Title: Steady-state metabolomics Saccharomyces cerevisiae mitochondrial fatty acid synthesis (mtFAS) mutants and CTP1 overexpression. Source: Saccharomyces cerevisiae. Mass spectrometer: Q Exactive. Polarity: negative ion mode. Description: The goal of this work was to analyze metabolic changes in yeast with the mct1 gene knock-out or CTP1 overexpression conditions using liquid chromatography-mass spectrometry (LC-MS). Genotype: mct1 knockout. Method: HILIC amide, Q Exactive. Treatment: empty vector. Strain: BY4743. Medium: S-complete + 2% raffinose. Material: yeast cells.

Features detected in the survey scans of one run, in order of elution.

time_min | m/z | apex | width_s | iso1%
2.06 | 213.067 | 5.3e6 | 3 | -
2.06 | 186.056 | 3.1e6 | 3 | -
2.06 | 169.124 | 1.4e6 | 6 | -
2.06 | 157.124 | 8.4e6 | 4 | -
2.06 | 431.258 | 4.2e6 | 3 | 22
2.06 | 168.032 | 1.3e6 | 3 | -
2.07 | 253.144 | 2.6e6 | 3 | -
2.07 | 277.122 | 2.5e6 | 4 | -
2.07 | 227.165 | 1.8e6 | 6 | -
2.07 | 441.337 | 1.3e6 | 3 | -
2.07 | 82.041 | 5.3e6 | 3 | -
2.08 | 120.021 | 6.8e6 | 6 | -
2.08 | 121.028 | 3.6e6 | 4 | -
2.08 | 102.010 | 1.9e6 | 4 | -
2.08 | 120.061 | 1.7e6 | 6 | -
2.08 | 135.040 | 1.4e6 | 15 | -
2.08 | 175.026 | 1.4e6 | 6 | -
2.08 | 108.021 | 4.9e6 | 6 | -
2.08 | 564.192 | 2.8e6 | 3 | 34
2.08 | 283.191 | 2.0e6 | 5 | -
2.08 | 537.069 | 1.5e6 | 3 | -
2.08 | 483.273 | 1.5e6 | 3 | -
2.09 | 427.321 | 9.9e6 | 2 | 26
2.09 | 143.108 | 9.8e6 | 3 | -
2.09 | 257.212 | 5.3e6 | 3 | -
2.09 | 144.045 | 3.7e6 | 2 | -
2.09 | 213.150 | 3.5e6 | 3 | -
2.09 | 259.191 | 2.6e6 | 2 | -
2.09 | 265.181 | 2.3e6 | 3 | -
2.09 | 339.145 | 2.3e6 | 4 | -
2.09 | 185.118 | 2.1e6 | 4 | -
2.09 | 354.134 | 1.9e6 | 2 | -
2.09 | 312.114 | 1.6e6 | 3 | -
2.09 | 193.051 | 1.5e6 | 7 | -
2.09 | 280.131 | 1.5e6 | 9 | -
2.09 | 163.099 | 1.3e6 | 10 | -
2.09 | 150.064 | 1.3e6 | 4 | -
2.09 | 481.257 | 3.2e6 | 3 | 22
2.09 | 582.270 | 3.0e6 | 3 | 34
2.09 | 214.145 | 1.9e6 | 3 | -
